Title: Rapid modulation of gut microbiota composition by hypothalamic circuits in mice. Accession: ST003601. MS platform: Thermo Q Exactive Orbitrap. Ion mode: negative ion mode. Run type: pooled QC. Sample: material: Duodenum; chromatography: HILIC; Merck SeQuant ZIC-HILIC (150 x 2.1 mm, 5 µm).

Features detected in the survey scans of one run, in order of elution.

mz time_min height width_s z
218.9641 16.94 2.2e5 93 -
172.9587 16.94 1.7e5 84 -
313.9309 16.94 1.1e5 16 -
210.9321 16.94 9.4e4 113 -
185.0132 16.94 8.3e4 19 -
255.0098 16.94 4.8e4 42 -
222.9243 16.94 4.2e4 100 -
239.0403 16.94 3.5e4 26 -
291.0284 16.99 1.6e5 16 -
142.9828 16.99 1.1e5 48 -
192.0344 16.99 7.1e4 71 -
217.9922 16.99 6.6e4 100 -
262.9892 16.99 6.4e4 29 -
300.9010 16.99 5.9e4 48 -
232.9253 16.99 4.2e4 52 -
245.0545 16.99 3.4e4 71 -
308.0187 16.99 3.4e4 13 -
171.9873 16.99 2.3e4 42 -
208.9351 17.05 2.4e5 148 -
244.1667 17.05 1.9e5 16 -
164.9485 17.05 6.1e4 87 -
171.0073 17.05 4.3e4 81 -
62.9854 17.05 3.3e4 167 -
91.0153 17.10 1.1e5 26 -
164.9580 17.10 8.3e4 106 -
82.9466 17.10 5.7e4 39 -
302.8983 17.10 4.5e4 26 -
154.9294 17.10 3.0e4 22 -
182.9229 17.10 2.8e4 19 -
225.0998 17.15 3.9e5 16 1
255.1099 17.21 5.6e5 16 -
229.0042 17.21 9.9e4 248 -
210.9840 17.21 9.2e4 180 -
327.1788 17.21 6.4e4 13 -
129.0400 17.21 4.0e4 138 -
91.0271 17.26 3.7e5 23 -
90.9853 17.26 9.7e4 39 -
110.0261 17.26 3.9e4 19 -
163.0412 17.26 3.4e4 45 -
124.0415 17.26 3.1e4 84 -
176.8442 17.26 3.0e4 19 -
233.9304 17.26 2.4e4 35 -
68.9958 17.32 5.4e5 45 -
182.9980 17.37 1.3e5 93 -
277.0122 17.37 5.1e4 19 -
91.0342 17.37 3.6e4 19 -
313.1882 17.37 3.5e4 13 -
140.9817 17.37 3.4e4 19 -
143.0724 17.37 3.1e4 16 -
168.9822 17.37 2.6e4 52 -
90.9813 17.42 4.1e5 39 -
161.0466 17.42 1.8e5 52 -
209.0672 17.42 1.6e5 23 -
237.9502 17.42 8.1e4 155 -
88.0412 17.42 7.0e4 48 -
144.0677 17.42 3.4e4 106 -
235.9265 17.42 3.2e4 55 -
125.0367 17.42 3.1e4 23 -
138.8613 17.42 2.9e4 26 -
236.0052 17.42 2.9e4 71 -
140.0366 17.48 4.3e4 68 -
74.0248 17.48 3.4e4 36 -
148.0450 17.53 1.4e5 52 -
228.9826 17.53 7.0e4 23 -
286.9118 17.53 4.6e4 39 -
154.9293 17.53 2.9e4 45 -
260.9159 17.53 2.7e4 23 -
91.0224 17.59 1.0e5 23 -
126.8822 17.59 4.3e4 32 -
241.0945 17.64 2.3e5 26 -
282.1205 17.64 1.6e5 13 -
210.9697 17.64 5.1e4 90 -
159.9663 17.64 4.3e4 229 -
170.9453 17.64 4.0e4 97 -
209.9348 17.64 3.8e4 61 -
191.9473 17.64 3.8e4 32 -
196.9213 17.64 3.6e4 39 -
146.0293 17.64 2.9e4 42 -
176.8442 17.64 2.7e4 23 -
154.0587 17.64 2.6e4 26 -
90.9799 17.69 2.5e5 13 -
268.1047 17.69 2.0e5 19 -
211.0844 17.75 1.9e5 23 -
90.9915 17.75 1.1e5 19 -
182.9977 17.75 9.7e4 16 -
255.8220 17.75 3.2e4 42 -
232.9446 17.75 2.5e4 19 -
132.9555 17.80 3.7e4 23 -
194.0829 17.86 4.1e4 35 -
102.9497 17.86 3.8e4 22 -
244.1415 17.91 1.8e5 16 -
183.0050 17.91 3.3e4 39 -
91.0271 17.96 3.7e5 13 -
286.9507 17.96 1.1e5 35 -
114.0209 17.96 4.6e4 29 -
316.9481 17.96 3.5e4 58 -
160.0447 17.96 3.2e4 52 -
128.8793 17.96 3.0e4 35 -
327.0948 17.96 2.8e4 22 -
127.9405 18.02 4.1e4 74 -
